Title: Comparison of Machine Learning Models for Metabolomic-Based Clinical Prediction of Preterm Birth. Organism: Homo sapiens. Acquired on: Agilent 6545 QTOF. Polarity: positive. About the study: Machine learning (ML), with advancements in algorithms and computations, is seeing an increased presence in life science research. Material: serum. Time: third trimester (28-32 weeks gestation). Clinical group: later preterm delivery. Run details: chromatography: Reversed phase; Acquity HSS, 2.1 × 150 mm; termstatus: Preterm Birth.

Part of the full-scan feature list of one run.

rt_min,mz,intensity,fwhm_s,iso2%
1.64,198.989,6.3e2,15,-
1.64,204.123,6.1e2,6,-
1.64,200.128,3.4e2,4,-
1.64,104.039,3.4e2,2,-
1.65,75.010,2.1e3,46,-
1.65,161.029,3.6e2,13,-
1.66,118.028,5.2e2,4,-
1.66,90.976,4.4e2,16,-
1.66,241.067,4.1e2,9,-
1.66,156.138,5.3e2,20,-
1.66,327.095,4.0e2,4,-
1.67,210.074,3.8e2,9,-
1.67,314.120,3.7e2,5,-
1.68,178.010,4.8e2,42,-
1.69,237.035,7.6e2,6,-
1.69,88.076,7.6e2,5,-
1.69,323.064,4.5e2,4,-
1.70,162.036,9.1e2,5,-
1.70,168.063,2.3e3,6,-
1.70,150.052,1.9e3,12,-
1.70,175.060,1.4e3,6,-
1.70,246.103,1.3e3,7,-
1.70,116.013,5.8e2,5,-
1.71,198.148,1.2e3,5,-
1.72,146.118,3.8e2,5,-
1.72,165.063,6.2e2,7,-
1.73,102.001,4.6e2,4,-
1.74,88.510,5.3e2,14,-
1.74,91.504,4.3e2,13,-
1.74,203.139,2.3e3,6,-
1.74,179.079,6.2e2,11,-
1.75,166.047,3.6e2,4,-
1.75,188.127,3.7e2,5,-
1.76,107.541,4.6e2,4,-
1.76,243.083,3.7e2,8,-
1.77,133.052,9.0e2,5,-
1.77,219.054,5.0e2,4,-
1.77,197.078,5.0e2,4,-
1.77,258.118,3.8e2,4,-
1.77,261.094,7.8e2,4,-
1.78,143.001,1.0e3,5,-
1.78,97.991,5.1e2,5,-
1.78,275.047,4.3e2,3,-
1.79,95.026,1.3e3,6,-
1.79,155.051,6.3e2,7,-
1.79,327.095,4.1e2,3,-
1.79,314.120,4.0e2,4,-
1.79,293.089,4.0e2,3,-
1.79,161.012,3.8e2,4,-
1.79,361.077,3.4e2,2,-
1.79,190.108,6.5e2,6,-
1.79,69.515,5.9e2,14,-
1.79,124.990,5.8e2,5,-
1.79,303.035,5.0e2,10,-
1.79,168.123,3.6e2,2,-
1.80,151.096,1.1e3,5,-
1.80,109.023,6.9e2,5,-
1.80,275.109,8.5e2,9,-
1.80,56.964,5.1e2,153,-
1.80,210.989,4.5e2,4,-
1.80,130.978,4.0e2,2,-
1.80,107.966,3.8e2,6,-
1.81,169.058,1.1e3,6,-
1.81,291.167,3.4e2,7,-
1.81,293.147,1.5e3,8,-
1.81,201.073,8.4e2,10,-
1.82,153.065,1.2e3,6,-
1.83,115.964,3.5e2,39,-
1.84,255.084,1.5e3,8,-
1.85,246.206,5.2e2,8,-
1.85,89.940,4.3e2,42,-
1.85,217.154,1.3e3,15,-
1.86,118.943,6.3e2,95,-
1.86,259.078,1.1e3,7,-
1.86,147.052,5.5e2,5,-
1.87,269.185,1.1e3,8,-
1.87,103.086,4.4e2,2,-
1.87,143.067,2.3e3,5,-
1.87,187.057,1.6e3,5,-
1.87,152.068,8.3e2,9,-
1.87,125.068,4.2e2,4,-
1.87,111.968,4.0e2,48,-
1.88,223.105,2.2e3,7,-
1.88,90.976,3.8e2,9,-
1.90,196.094,2.3e3,5,-
1.90,116.016,9.5e2,5,-
1.90,215.089,7.9e2,17,-
1.90,210.074,1.3e3,6,-
1.90,157.047,6.8e2,6,-
1.90,113.030,4.6e2,2,-
1.90,210.988,3.7e2,4,-
1.91,290.092,8.6e2,6,-
1.91,107.951,1.3e3,193,-
1.91,232.087,3.9e2,4,-
1.91,328.135,3.4e2,4,-
1.92,149.037,3.7e2,5,-
1.92,171.020,1.7e3,6,-
1.92,119.090,4.5e2,9,-
1.93,159.076,3.6e2,4,-
1.95,273.094,1.1e3,11,-
1.95,90.091,8.9e2,10,-
1.95,181.058,6.4e2,5,-
1.96,330.115,4.3e2,6,-
1.96,113.523,2.1e3,5,-
1.96,204.123,1.3e3,6,-
1.96,315.041,3.7e2,2,-
1.96,114.025,3.7e2,3,-
1.96,99.034,3.7e2,7,-
1.97,189.013,2.3e3,8,-
1.97,277.058,6.8e2,5,-
1.97,217.038,4.9e2,6,-
1.97,240.083,3.8e2,4,-
1.97,100.076,9.6e2,11,-
1.97,239.077,9.1e2,6,-
1.97,231.017,4.9e2,5,-
1.97,166.039,4.1e2,4,-
1.97,203.023,3.8e2,4,-
1.98,139.034,1.8e3,5,-
1.98,185.012,5.9e2,6,-
1.98,102.015,4.5e2,4,-
1.98,182.079,6.8e2,7,-
1.99,239.175,4.1e2,7,-
2.00,183.063,8.4e2,6,-
2.01,246.103,1.6e3,7,-
2.01,321.141,5.7e2,11,-
2.02,262.128,4.0e2,9,-
2.03,88.075,7.3e2,6,-
2.05,122.096,1.0e3,9,-
2.06,234.133,6.6e2,15,-
2.06,83.085,4.3e2,4,-
2.08,159.065,4.3e2,5,-
2.08,170.154,1.1e3,6,-
2.09,144.048,1.9e3,4,-
2.09,180.063,3.5e2,4,-
2.11,289.125,4.6e2,15,-
2.11,272.135,4.4e2,5,-
2.12,242.099,5.7e2,7,-
2.13,189.043,1.4e3,5,-
2.13,127.073,8.8e2,7,-
2.13,118.046,4.4e2,4,-
2.14,164.068,1.3e3,5,-
2.16,90.976,3.6e2,2,-
2.16,227.052,7.0e2,6,-
2.16,218.138,4.2e2,6,-
2.16,124.076,3.9e2,4,-
2.16,123.092,3.7e2,27,-
2.17,99.003,1.3e3,113,-
2.17,162.091,3.5e2,4,-
2.17,202.179,3.9e2,13,-
2.17,188.000,3.4e2,3,-
2.17,105.935,3.4e2,28,-
2.18,101.060,5.7e2,4,-
2.19,190.105,1.3e3,6,-
2.19,132.053,5.4e2,6,-
2.20,240.084,6.4e2,8,-
2.20,166.047,3.8e2,11,-
2.20,163.034,3.8e2,5,-
2.22,98.518,1.1e3,5,-
2.22,124.028,1.1e3,4,-
2.22,139.036,1.0e3,7,-
2.22,320.095,6.6e2,12,-
2.22,173.012,6.1e2,5,-
2.22,164.920,6.1e2,34,-
2.22,186.074,5.7e2,5,-
2.22,89.940,4.3e2,6,-
2.23,99.044,9.4e2,5,-
2.23,247.049,7.5e2,5,-
2.23,201.073,4.3e2,6,-
2.23,168.065,3.6e2,3,-
2.24,155.001,8.0e2,5,-
2.25,228.066,9.0e2,5,-
2.25,142.939,4.3e2,38,-
2.25,224.127,3.5e2,6,-
2.26,157.047,1.8e3,6,-
2.26,204.123,1.3e3,5,-
2.26,216.196,6.1e2,6,-
2.26,98.059,4.1e2,4,-
2.26,158.118,3.8e2,4,-
2.27,171.063,1.8e3,7,-
2.27,111.968,3.8e2,21,-
2.28,144.138,4.0e2,3,-
2.29,100.076,3.5e2,8,-
2.29,247.129,9.3e2,5,-
2.32,237.119,4.3e2,5,-
2.33,228.969,5.2e2,35,-
2.33,237.116,4.8e2,3,-
2.33,182.985,4.3e2,59,-
2.33,115.964,3.9e2,16,-
2.34,90.976,4.1e2,15,-
2.36,155.068,4.9e2,8,-
2.36,149.020,4.5e2,5,-
2.36,98.984,3.7e2,19,-
2.38,78.997,1.7e3,117,-
2.38,100.998,4.5e2,114,-
2.38,160.097,4.5e2,4,-
2.40,164.032,8.8e2,5,-
2.40,305.085,6.5e2,9,-
2.41,63.003,3.5e2,4,-
2.43,229.104,6.9e2,11,-
2.43,239.138,4.1e2,6,-
2.44,130.086,1.8e3,10,-
2.44,136.075,7.6e2,6,-
2.44,275.109,8.2e2,8,-
2.45,111.091,1.1e3,4,-
2.45,97.008,1.1e3,141,-
2.45,158.087,4.5e2,5,-
2.45,202.144,1.2e3,6,-
2.45,224.089,7.6e2,6,-
2.46,161.019,5.7e2,10,-
2.46,192.065,5.0e2,6,-
2.46,209.092,2.3e3,6,-
2.46,234.133,1.2e3,8,-
2.46,94.065,3.4e2,5,-
2.48,227.186,1.5e3,7,-
2.48,163.034,1.2e3,5,-
2.48,152.068,9.6e2,5,-
2.48,164.068,4.7e2,15,-
2.48,201.073,1.1e3,6,-
2.48,215.052,4.9e2,10,-
2.48,226.104,4.0e2,5,-
2.48,282.119,3.9e2,5,-
2.49,168.063,1.0e3,6,-
2.50,169.047,1.4e3,6,-
2.50,243.083,1.1e3,8,-
2.50,211.108,5.4e2,6,-
2.51,100.024,4.0e2,10,-
2.53,167.068,4.7e2,10,-
2.54,172.096,6.1e2,12,-
2.54,283.165,5.7e2,14,-
2.54,225.123,5.0e2,10,-
2.55,188.068,1.6e3,5,-
2.55,105.070,5.2e2,6,-
2.55,119.072,4.6e2,4,-
2.55,185.079,1.0e3,17,-
2.55,191.079,5.5e2,4,-
2.55,77.039,5.5e2,6,-
2.55,250.038,5.4e2,5,-
2.56,131.049,2.3e3,6,-
2.56,210.050,1.5e3,6,-
2.56,91.054,1.2e3,6,-
2.56,93.070,5.9e2,7,-
2.56,118.065,4.7e2,4,-
2.56,296.079,4.0e2,5,-
2.56,102.046,5.6e2,5,-
2.56,189.072,4.3e2,7,-
2.56,224.127,3.6e2,5,-
2.57,328.138,7.0e2,16,-
2.57,98.059,4.8e2,4,-
2.57,306.150,9.9e2,20,-
2.57,89.940,4.0e2,47,-
2.58,77.513,3.6e2,3,-
2.59,175.107,1.0e3,6,-
2.60,92.536,1.2e3,5,-
2.61,118.046,7.1e2,5,-
2.61,221.089,6.5e2,8,-
2.61,189.043,1.7e3,5,-
2.61,87.081,5.7e2,4,-
2.62,134.118,3.5e2,15,-
2.62,215.088,3.5e2,5,-
2.63,211.057,4.2e2,11,-
2.64,200.145,4.4e2,5,-
2.64,224.089,1.2e3,6,-
2.64,221.129,9.2e2,5,-
2.65,273.094,5.0e2,8,-
2.65,110.542,3.7e2,2,-
2.65,229.068,1.0e3,10,-
2.65,275.109,4.2e2,6,-
2.65,269.053,3.4e2,4,-
2.66,199.058,2.2e3,5,-
2.66,90.028,9.5e2,6,-
2.66,159.065,4.0e2,3,-
2.66,203.053,1.9e3,6,-
2.67,184.028,7.8e2,5,-
2.67,155.068,5.8e2,6,-
2.67,123.061,1.5e3,6,-
2.67,173.080,7.7e2,7,-
2.67,187.057,5.0e2,4,-
2.69,239.078,3.9e2,4,-
2.69,158.118,1.0e3,5,-
2.69,106.041,5.6e2,6,-
2.69,261.059,4.3e2,6,-
2.70,114.092,1.2e3,7,-
2.70,135.946,9.0e2,99,-
2.70,80.993,7.2e2,101,-
2.70,216.054,4.8e2,6,-
2.71,90.091,2.3e3,7,-
2.71,285.178,1.8e3,5,-
2.71,204.123,1.7e3,4,-
2.71,125.071,1.2e3,5,-
2.72,133.105,1.0e3,7,-
2.72,74.975,4.9e2,129,-
2.73,190.143,5.1e2,4,-
2.74,90.976,4.5e2,49,-
2.75,152.069,4.1e2,7,-
2.75,193.047,3.4e2,5,-
2.75,170.081,5.6e2,6,-
2.75,181.083,3.7e2,4,-
2.76,169.084,3.5e2,7,-
2.76,187.094,8.6e2,5,-
2.76,180.102,3.5e2,2,-
2.77,139.075,6.1e2,4,-
2.77,239.175,4.2e2,4,-
2.77,186.074,8.4e2,4,-
2.77,326.243,5.5e2,5,-
2.78,217.104,7.0e2,6,-
2.78,120.531,7.3e2,5,-
2.78,100.024,3.5e2,24,-
2.80,205.044,1.8e3,4,-
2.81,164.068,8.9e2,6,-
2.81,195.063,4.9e2,3,-
2.82,205.094,8.9e2,4,-
2.82,137.019,3.7e2,16,-
2.83,334.173,1.1e3,5,-
2.83,63.003,4.5e2,10,-
2.83,239.088,3.5e2,4,-
2.83,185.042,5.4e2,4,-
2.83,194.117,3.9e2,17,-
2.83,247.105,3.6e2,3,-
2.84,321.141,1.8e3,5,-
2.84,224.127,6.7e2,6,-
2.85,185.079,1.6e3,6,-
2.85,307.162,9.4e2,5,-
2.85,240.084,9.1e2,7,-
2.85,299.159,7.8e2,5,-
2.85,263.080,4.4e2,3,-
2.85,216.122,3.4e2,3,-
2.85,320.157,9.2e2,5,-
2.86,101.949,5.2e2,175,-
2.86,147.052,9.2e2,5,-
2.87,224.090,1.1e3,6,-
2.87,205.133,3.9e2,5,-
2.87,270.131,3.4e2,2,-
2.88,171.063,1.9e3,4,-
2.88,182.079,4.6e2,10,-
2.88,221.089,6.6e2,5,-
2.89,217.087,9.5e2,3,-
2.90,215.089,7.5e2,5,-
2.90,111.968,3.8e2,15,-
2.91,167.067,2.0e3,4,-
2.91,200.071,4.1e2,2,-
2.91,191.092,1.1e3,4,-
2.91,128.951,4.2e2,125,-
2.92,244.154,1.1e3,4,-
2.92,437.311,4.0e2,2,-
2.92,277.115,3.4e2,6,-
2.93,302.147,1.3e3,4,-
2.93,123.092,1.0e3,24,-
2.93,247.105,4.1e2,3,-
2.93,69.515,5.5e2,47,-
2.94,209.078,9.6e2,4,-
2.94,198.074,4.2e2,4,-
2.95,243.083,2.0e3,5,-
2.96,219.054,1.0e3,4,-
2.96,164.068,1.5e3,4,-
2.96,194.078,9.1e2,6,-
2.96,107.541,5.0e2,3,-
2.96,126.091,5.0e2,4,-
2.97,117.039,1.3e3,4,-
2.97,279.074,1.3e3,3,-
2.97,158.154,4.3e2,4,-
2.97,87.027,4.0e2,2,-
2.97,68.993,1.4e3,248,-
2.98,181.047,9.1e2,5,-
2.98,155.068,8.0e2,8,-
2.98,264.614,5.0e2,2,-
2.98,223.094,4.1e2,2,-
2.98,116.070,1.8e3,5,-
2.98,108.080,8.1e2,4,-
2.98,212.128,4.7e2,10,-
2.98,220.117,3.7e2,3,-
2.98,255.084,3.5e2,7,-
2.99,379.711,1.3e3,4,-
2.99,273.094,1.3e3,4,-
2.99,230.108,3.8e2,8,-
3.00,183.063,1.4e3,5,-
3.00,228.120,8.3e2,4,-
3.00,242.100,6.0e2,7,-
3.00,176.068,5.7e2,4,-
3.00,395.177,4.9e2,4,-
3.01,180.063,7.6e2,11,-
3.02,437.311,1.0e3,4,-
3.02,289.125,8.5e2,4,-
3.03,207.024,4.2e2,3,-
3.03,305.120,9.5e2,4,-
3.03,178.070,3.5e2,2,-
3.04,226.105,1.9e3,4,-
3.04,111.044,3.6e2,2,-
3.06,232.154,9.0e2,4,-
3.06,173.078,8.9e2,4,-
3.06,254.099,3.9e2,5,-
3.06,63.003,3.6e2,5,-
3.06,241.104,3.5e2,7,-
3.06,120.980,5.5e2,71,-
3.07,167.067,1.5e3,4,-
3.07,192.063,5.9e2,4,-
3.07,176.072,4.8e2,3,-
3.07,257.149,4.5e2,4,-
3.07,943.988,3.5e2,10,-
3.08,183.073,1.3e3,3,-
3.08,238.106,5.6e2,4,-
